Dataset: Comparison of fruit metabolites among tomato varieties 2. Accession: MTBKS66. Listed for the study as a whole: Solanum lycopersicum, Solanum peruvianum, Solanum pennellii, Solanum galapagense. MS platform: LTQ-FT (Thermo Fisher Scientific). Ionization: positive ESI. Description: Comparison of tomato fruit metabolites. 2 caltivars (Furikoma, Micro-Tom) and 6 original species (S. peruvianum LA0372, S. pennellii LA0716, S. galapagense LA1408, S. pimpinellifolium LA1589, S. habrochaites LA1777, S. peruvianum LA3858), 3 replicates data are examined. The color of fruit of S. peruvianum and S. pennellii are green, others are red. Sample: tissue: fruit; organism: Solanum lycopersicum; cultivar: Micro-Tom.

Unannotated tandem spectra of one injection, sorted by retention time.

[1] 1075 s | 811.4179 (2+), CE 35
1222.4878(7)  1221.5497(3)  1166.5369(5)  1165.5695(13)  1164.6689(7)  1067.4812(3)  1066.5416(5)  1065.5095(3)  995.3928(3)  994.3826(3)  802.1793(4)  793.6055(9)  788.9516(5)  788.3253(12)  737.8815(4)  736.9116(100)  728.1223(4)  723.5925(3)  722.8575(11)  680.9893(13)  680.2165(40)  671.5990(2)  666.9319(3)  666.2094(9)

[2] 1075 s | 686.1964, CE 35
668.1539(3)  524.0764(72)  523.0895(21)  436.1257(6)  435.0330(2)  414.1400(6)  413.1070(6)  394.9073(2)  274.1454(13)  273.1723(18)  252.0816(43)  251.0168(100)  235.1375(3)  234.1703(7)

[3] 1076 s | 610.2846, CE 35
592.4363(9)  578.2839(31)  561.2815(4)  449.2937(100)  448.2344(46)  437.2213(10)  436.2009(8)  435.1489(2)  398.3078(90)  397.2602(49)  369.3210(9)  368.3115(6)  366.3524(14)  365.1531(5)  337.2133(2)  237.1905(6)  236.2344(8)  196.1847(7)  195.1806(13)  174.0919(3)

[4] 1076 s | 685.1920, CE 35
667.0876(3)  523.0031(70)  435.0389(5)  413.0588(10)  273.2024(19)  251.0464(100)  234.1328(5)

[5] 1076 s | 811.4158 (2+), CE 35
1223.5057(3)  1222.5116(10)  1166.5703(7)  1165.5889(20)  1164.6652(11)  1067.4410(3)  1066.5081(8)  1065.4678(5)  995.4384(4)  994.3513(3)  802.0031(5)  794.0645(7)  793.3434(4)  788.5099(24)  737.4969(35)  736.7601(100)  729.0401(3)  728.1547(6)  723.5029(5)  722.7680(14)  681.0107(17)  680.2122(51)  671.4492(2)  666.9896(6)  666.2097(13)  456.2211(2)  308.3220(2)

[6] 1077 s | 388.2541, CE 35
371.1782(100)

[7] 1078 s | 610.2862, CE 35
593.2855(4)  592.3199(10)  578.2142(39)  561.3813(2)  449.2230(83)  448.1603(47)  437.1855(9)  436.2086(7)  435.2130(3)  398.2785(100)  397.2288(43)  369.1591(9)  368.1568(4)  366.1940(9)  365.2894(9)  337.2445(2)  334.2640(2)  236.1614(6)  224.1722(3)  196.1528(5)  195.1048(16)

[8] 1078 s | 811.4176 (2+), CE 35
1223.6104(3)  1222.5586(7)  1221.7096(3)  1166.5637(7)  1165.5261(17)  1164.4866(7)  1067.4539(3)  1066.4562(7)  1065.4998(3)  995.4061(3)  994.4746(2)  802.2094(4)  794.1467(8)  793.3420(6)  789.3154(3)  788.4843(23)  737.4935(35)  736.7734(100)  728.4786(2)  727.7910(5)  722.9661(17)  681.0245(17)  680.2775(50)  666.4911(12)  665.7276(3)

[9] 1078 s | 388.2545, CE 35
371.1401(100)

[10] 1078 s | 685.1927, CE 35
667.0557(6)  555.8364(3)  523.0345(75)  434.9033(2)  413.0571(7)  393.9464(3)  273.0596(21)  251.1503(100)  234.0988(5)

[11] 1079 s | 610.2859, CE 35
593.2374(3)  592.2542(10)  578.2489(35)  449.1625(86)  448.1517(41)  437.1556(11)  436.2643(6)  434.3973(3)  398.2247(100)  397.2304(43)  369.2401(8)  368.0942(5)  366.2599(14)  365.2832(6)  237.0770(4)  236.2118(6)  196.1043(5)  195.0839(11)

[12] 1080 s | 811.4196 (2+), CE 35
1223.6016(3)  1222.5764(7)  1221.4048(3)  1166.5635(4)  1165.5486(17)  1164.4915(7)  1066.4600(5)  1065.4907(3)  995.4470(2)  802.3033(2)  794.4660(4)  793.4843(9)  788.9697(8)  788.3141(11)  737.9050(4)  736.9284(100)  728.3598(4)  727.7026(2)  723.0660(12)  680.5153(46)  679.8458(8)  666.3267(11)

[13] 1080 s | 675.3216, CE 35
657.1132(4)  562.1997(5)  528.0995(100)  429.0239(33)  375.9991(3)  299.9284(5)  282.1048(3)

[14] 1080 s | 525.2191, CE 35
507.8730(6)  507.0938(61)  502.0455(5)  492.7781(4)  488.7291(5)  481.1436(5)  479.1630(5)  477.6837(8)  463.0201(2)  462.1358(3)  454.9615(3)  451.1017(4)  418.4120(6)  412.4575(2)  404.1946(10)  395.3361(4)  384.2922(4)  362.9638(17)  361.7752(3)  360.8298(3)  357.2212(100)  344.8937(6)  343.7426(4)  336.1609(3)  308.9340(3)  304.2480(5)  303.1658(3)  292.1360(6)  279.2136(6)  277.2363(7)  259.2089(5)  226.1533(3)  217.0743(4)  195.0887(2)  183.0378(3)  164.0625(3)

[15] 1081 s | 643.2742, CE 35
626.2069(16)  625.1838(88)  608.1947(6)  607.1856(8)  599.1513(100)  582.1180(3)  581.1002(9)  524.8384(3)  521.9410(13)  520.5998(3)  504.1863(8)  497.0343(4)  485.1658(10)  462.1519(12)  444.2462(4)  423.2480(4)  418.1667(8)  406.0529(9)  401.2834(3)  397.2667(11)  381.9715(4)  379.1112(9)  362.0184(5)  360.2634(8)  348.2225(43)  330.2709(5)  316.1354(6)  304.1981(22)  296.1132(18)  279.1270(4)  274.2253(13)  273.1783(9)  247.2421(29)  216.0908(3)  203.1835(8)  202.0437(4)

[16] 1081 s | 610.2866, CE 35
593.3091(3)  592.3028(8)  578.1949(35)  561.0800(2)  449.1595(92)  448.1871(48)  437.2688(13)  436.2751(8)  435.1210(2)  398.1953(100)  397.2064(38)  369.3073(8)  368.2433(7)  366.2512(14)  365.3260(6)  237.2119(4)  236.1754(5)  224.1905(3)  196.0856(4)  195.0575(12)

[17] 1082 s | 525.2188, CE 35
516.5723(7)  511.0484(5)  507.9569(10)  507.1735(80)  493.2875(5)  489.6786(6)  487.0078(6)  477.0959(7)  469.4241(4)  467.3113(14)  455.4036(23)  445.4792(3)  438.2338(9)  418.3156(16)  406.1807(5)  396.1192(6)  395.0064(6)  391.7977(3)  375.1755(3)  374.3986(3)  363.3472(11)  361.0209(10)  360.0317(4)  357.1892(100)  348.1343(10)  344.1238(10)  340.0082(5)  314.9893(5)  311.2154(7)  296.9436(3)  221.2291(10)  189.0931(3)  182.8169(12)  179.9626(8)  163.0412(3)  160.0165(4)

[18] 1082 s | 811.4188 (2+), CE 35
1223.6501(3)  1222.4705(8)  1221.4434(3)  1166.4984(4)  1165.5693(17)  1164.5364(9)  1067.4834(3)  1066.5149(7)  1065.4102(4)  995.3760(2)  994.4050(3)  802.5267(3)  801.7991(3)  793.9160(7)  793.1556(5)  788.4712(23)  737.4840(32)  736.7610(100)  728.0790(7)  723.4223(4)  722.7108(12)  680.9653(14)  680.2094(51)  667.6804(2)  666.8777(3)  666.1813(15)  308.1619(2)

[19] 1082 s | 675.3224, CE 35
657.1537(5)  562.3605(3)  528.0347(100)  429.0408(30)  376.0687(2)  300.1180(5)

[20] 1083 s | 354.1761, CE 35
283.1489(2)  192.1339(8)  180.0716(2)  175.0348(100)  157.1091(40)

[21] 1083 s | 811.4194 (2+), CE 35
1223.5087(2)  1222.5713(8)  1221.6710(3)  1166.5142(5)  1165.5803(15)  1164.6335(8)  1066.4585(6)  1065.5068(3)  995.4480(3)  994.3913(2)  802.0128(3)  794.4564(4)  793.4586(8)  789.1296(8)  788.3151(16)  737.0280(100)  736.4018(17)  728.6722(2)  727.8116(4)  722.9346(13)  681.4188(3)  680.5413(44)  679.9108(12)  666.4309(16)  308.2726(3)

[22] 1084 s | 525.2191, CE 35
513.9418(9)  508.2524(17)  507.1414(100)  495.2520(9)  490.2267(19)  489.4439(20)  488.0373(9)  479.1147(25)  477.0834(26)  471.2195(8)  464.4154(16)  444.0322(30)  438.2523(8)  430.8450(26)  424.0786(28)  422.2878(28)  421.0076(9)  418.4103(16)  408.1264(12)  396.2357(48)  391.1390(42)  383.4589(11)  382.1827(20)  378.9366(8)  363.1712(10)  357.2439(61)  351.3522(13)  349.2007(12)  348.4304(8)  345.0161(9)  318.9911(8)  315.0325(27)  311.3274(9)  289.2433(16)  259.2200(20)  199.8230(12)

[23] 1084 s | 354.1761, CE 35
344.7777(3)  336.3439(4)  283.1128(4)  192.0643(4)  175.0346(100)  157.0419(40)

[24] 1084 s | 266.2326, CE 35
257.7385(2)  256.9801(3)  250.8430(3)  249.1011(16)  248.1534(11)  242.7712(3)  241.0050(4)  239.0953(2)  238.0673(100)  235.2098(3)  229.8956(2)  224.9429(3)  223.2108(7)  222.2190(4)  220.1957(4)  218.1043(2)  202.9389(3)  201.9989(55)  195.2119(8)  175.0545(2)  174.1928(6)  167.0179(8)  166.1011(11)  147.1955(2)  138.1004(3)

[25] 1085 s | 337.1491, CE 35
327.9332(6)  320.2506(9)  319.1628(100)  302.1864(3)  301.0638(12)  277.1756(3)  259.2512(2)  216.2483(3)

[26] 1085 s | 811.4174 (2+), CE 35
1223.6073(3)  1222.5544(6)  1221.4924(3)  1166.4836(5)  1165.5098(15)  1164.5470(9)  1067.5682(2)  1066.4099(6)  1065.4847(4)  995.3960(3)  801.8449(3)  794.4545(3)  793.6141(8)  788.5217(23)  737.9531(3)  736.9078(100)  728.0651(5)  722.9964(13)  680.5069(40)  679.7640(8)  666.8777(3)  666.1735(12)  308.1826(2)

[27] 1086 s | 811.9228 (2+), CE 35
1223.4661(8)  1222.4426(7)  1221.4780(2)  1167.6106(5)  1166.5244(20)  1165.5614(16)  1164.5801(7)  1138.5240(2)  1067.5009(6)  1066.5581(7)  1065.4902(4)  996.4243(3)  995.4960(4)  802.5432(6)  795.0841(3)  794.2300(15)  789.4573(4)  788.7715(27)  737.5932(100)  736.8928(73)  728.8282(6)  727.9652(5)  723.6169(12)  722.9373(10)  681.0842(69)  680.1879(26)  667.9746(3)  667.0303(11)  666.3042(14)  538.3979(2)  439.2218(2)  308.3220(4)

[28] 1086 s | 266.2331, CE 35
258.1250(10)  250.7764(3)  249.1679(30)  248.1134(26)  242.1836(4)  240.8056(4)  238.9482(6)  237.9351(100)  230.1414(7)  225.0204(3)  224.2561(3)  223.0414(4)  222.0805(9)  220.1871(14)  217.1959(2)  208.2488(3)  207.0674(5)  203.1536(3)  202.0558(77)  198.1357(2)  196.9494(2)  196.0980(2)  195.0997(13)  184.0718(6)  173.8650(10)  167.1283(6)  166.1792(19)  146.1314(3)  138.1793(7)

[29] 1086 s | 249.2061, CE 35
231.1656(33)  229.1320(4)  221.1713(14)  218.2502(5)  217.1703(4)  213.1278(14)  208.1520(7)  207.1494(5)  205.1385(5)  203.1819(16)  193.1147(18)  189.0516(19)  185.1348(3)  183.2265(3)  175.0515(19)  173.0051(100)  161.1327(5)  147.0697(5)  136.8858(3)  134.9944(2)  114.9229(25)

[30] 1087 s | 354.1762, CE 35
337.1309(6)  336.1422(9)  326.2048(21)  318.7826(4)  318.0611(6)  310.3753(4)  309.0419(8)  305.1943(2)  283.2168(18)  199.2271(2)  192.2423(7)  174.9908(100)  157.0514(45)  139.0975(4)  111.1512(2)

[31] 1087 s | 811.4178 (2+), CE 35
1359.5812(2)  1223.7039(2)  1222.5657(9)  1221.5081(3)  1166.5042(5)  1165.5671(22)  1164.5410(7)  1066.4695(6)  1065.3904(4)  995.4378(3)  801.9749(5)  794.4194(4)  793.7480(10)  788.9288(6)  788.3083(15)  737.5506(26)  736.8105(100)  728.6736(3)  727.8132(3)  723.4901(6)  722.8259(11)  680.5738(47)  679.9049(12)  671.4860(2)  666.5110(17)  665.7414(3)  456.2748(2)  308.1911(3)

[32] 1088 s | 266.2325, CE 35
257.8240(17)  250.9829(3)  250.1525(4)  249.1173(4)  248.2832(27)  237.9706(100)  229.8658(3)  224.2395(3)  223.0123(5)  222.1588(17)  221.1946(13)  220.0723(18)  207.9486(2)  203.1241(4)  202.0938(57)  195.0452(22)  188.2289(2)  175.9067(2)  173.9711(9)  172.1389(2)  167.0295(7)  166.0910(15)  145.0097(2)  142.0838(3)  138.0994(6)  119.1580(5)

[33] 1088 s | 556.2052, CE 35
539.1343(34)  538.1282(33)  522.2566(2)  521.0661(28)  520.0460(3)  511.0350(4)  492.1800(3)  450.1308(3)  437.0440(4)  420.1539(8)  419.3909(4)  392.9617(2)  376.1584(4)  375.1253(8)  374.2208(2)  358.0192(3)  357.1345(3)  296.0772(36)  279.0762(11)  278.1791(5)  269.1758(3)  262.0519(4)  261.0002(100)  237.2110(3)  232.9909(4)  216.0005(5)  182.1056(2)

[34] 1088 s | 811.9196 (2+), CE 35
1360.5114(2)  1224.6169(2)  1223.6337(6)  1222.5055(4)  1167.5776(3)  1166.5265(14)  1165.5409(12)  1164.6851(8)  1067.4592(5)  1066.4591(5)  1065.4829(3)  996.4570(4)  995.5263(4)  994.3784(3)  802.5456(4)  794.5845(10)  793.8463(4)  788.9786(26)  737.4551(100)  736.6949(32)  728.5911(8)  723.5477(13)  722.7083(5)  680.9249(42)  680.1544(23)  666.8520(11)  666.1154(6)  658.0323(3)  309.2218(2)  308.3221(2)

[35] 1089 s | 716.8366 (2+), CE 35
1105.7617(24)  1084.4563(15)  957.9158(17)  950.4536(41)  910.8743(34)  894.5648(20)  870.0992(29)  863.8634(11)  763.1868(64)  698.7026(21)  698.0663(100)  693.2298(28)  692.5531(93)  684.2502(29)  678.7720(59)  673.3813(31)  663.2122(49)  655.2526(9)  642.6854(15)  619.5298(21)  613.9451(17)  588.3199(11)  583.1636(14)  567.4959(19)  554.3009(25)  536.2305(41)  450.2328(8)  448.9206(13)  443.7386(11)  431.1425(13)  425.3901(20)  414.8907(9)  395.3122(19)  387.2501(29)  342.3492(13)  286.2883(10)

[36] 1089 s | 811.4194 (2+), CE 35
1223.5066(5)  1222.4893(9)  1221.4818(5)  1166.5376(8)  1165.5117(19)  1164.4642(9)  1066.4916(8)  1065.3678(4)  995.5217(5)  994.4556(2)  802.4551(2)  801.8546(3)  794.0432(8)  793.3260(3)  788.5041(27)  737.4470(37)  736.8083(100)  728.1027(8)  722.8644(22)  680.9393(15)  680.2521(55)  671.5732(2)  667.0761(5)  666.2466(20)  439.1889(3)  308.2234(3)

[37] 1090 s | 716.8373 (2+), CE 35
1388.5011(23)  1194.2771(7)  966.8638(22)  934.0231(15)  875.4352(20)  825.2010(30)  765.4665(17)  699.1714(54)  698.0540(100)  694.3067(21)  680.2521(34)  672.1172(13)  662.4991(8)  656.3704(48)  652.1207(28)  631.0961(8)  588.0420(12)  579.2022(12)  577.3266(10)  572.3676(12)  555.1336(12)  554.2735(67)  542.0428(26)  537.7698(8)  536.4542(45)  517.9156(9)  504.3279(16)  499.2534(11)  492.1227(17)  453.0790(13)  408.0135(14)  392.3303(7)  389.2208(39)  371.1532(9)  349.2067(9)  336.9390(20)

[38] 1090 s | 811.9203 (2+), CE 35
1223.4624(6)  1222.4292(5)  1167.4343(4)  1166.5278(13)  1165.5217(11)  1164.5300(4)  1067.4447(6)  1066.4456(5)  1065.3564(3)  996.4106(3)  995.3887(3)  802.5854(5)  795.0485(3)  794.2481(12)  788.9100(23)  737.4763(100)  736.6623(32)  728.5768(7)  723.5236(13)  722.8067(5)  681.8511(3)  681.0077(38)  680.2269(24)  667.0009(9)  666.2679(5)  456.3046(2)

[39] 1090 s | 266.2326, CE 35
257.7718(5)  256.9626(5)  251.0986(5)  249.2226(6)  248.0834(22)  238.8855(5)  238.0585(100)  224.2724(4)  223.1400(4)  222.2018(18)  220.2571(10)  203.2291(7)  202.0585(66)  195.1172(16)  186.1462(3)  174.1560(11)  167.0397(8)  166.0592(17)  138.0510(2)  119.1158(5)

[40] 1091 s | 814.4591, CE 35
796.2847(3)  754.4738(4)  738.8718(2)  738.0971(3)  634.3058(72)  616.5112(3)  605.1747(6)  574.4288(24)  557.4349(3)  490.4454(5)  472.3840(100)  454.4756(15)  443.2922(3)  412.4128(14)  273.3165(4)  255.2277(4)
